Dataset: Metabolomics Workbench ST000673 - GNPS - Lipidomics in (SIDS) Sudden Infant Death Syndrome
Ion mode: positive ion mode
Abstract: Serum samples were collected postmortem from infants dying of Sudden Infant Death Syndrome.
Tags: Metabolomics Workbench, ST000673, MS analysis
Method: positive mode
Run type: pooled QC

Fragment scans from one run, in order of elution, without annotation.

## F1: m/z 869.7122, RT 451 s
184.072 15
782.569 1
786.598 2
796.622 2
810.586 1
811.666 100
817.594 1
869.716 14

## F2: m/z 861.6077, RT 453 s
184.074 4
656.565 2
664.622 2
677.554 1
678.549 8
682.633 4
760.581 1
762.600 7
774.620 2
774.646 1
788.614 27
802.541 11
844.688 3
861.614 100

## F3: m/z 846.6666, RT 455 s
184.074 13
788.615 100

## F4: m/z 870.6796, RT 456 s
184.073 12
665.601 1
687.565 6
783.577 3
787.608 1
810.602 8
811.562 27
811.666 2
812.615 100

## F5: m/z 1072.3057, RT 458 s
267.001 2
281.051 3
341.021 3
355.069 14
371.100 13
429.089 9
445.120 10
503.102 5
519.139 3
577.120 1
815.224 1
1037.240 2
1037.279 7
1072.304 100

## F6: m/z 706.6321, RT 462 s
88.077 33
88.114 100
184.073 57
185.073 3
185.079 4
313.274 10
314.278 7
315.279 8
393.299 8
565.555 88
575.368 3
591.569 11
629.525 3

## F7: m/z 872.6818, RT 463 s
184.073 15
785.576 2
785.657 1
813.572 1
814.630 100

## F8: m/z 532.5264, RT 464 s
55.021 3
89.005 3
89.062 5
115.021 4
133.085 2
143.016 34
151.096 23
161.028 3
329.214 40
333.299 4
403.229 3
515.361 5
515.412 100
532.530 50

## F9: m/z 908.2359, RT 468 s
223.068 2
267.000 2
281.048 3
297.082 2
341.014 8
355.068 18
371.101 20
429.089 11
445.119 14
503.114 2
519.140 2
821.624 2
850.662 3
908.235 100

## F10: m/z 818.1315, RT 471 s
184.072 100
186.078 13
638.590 16
639.581 13
759.524 12
760.579 83
762.582 17
763.572 29
777.582 20
799.622 13
799.674 86
800.669 74
813.682 64
814.686 78

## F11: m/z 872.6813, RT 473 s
184.073 18
185.076 2
813.684 5
814.685 100

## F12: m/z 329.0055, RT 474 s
98.984 100
142.087 16
174.986 7
174.996 31
176.982 9
176.996 9
183.077 6
251.007 10
252.996 36
312.185 4
329.006 92
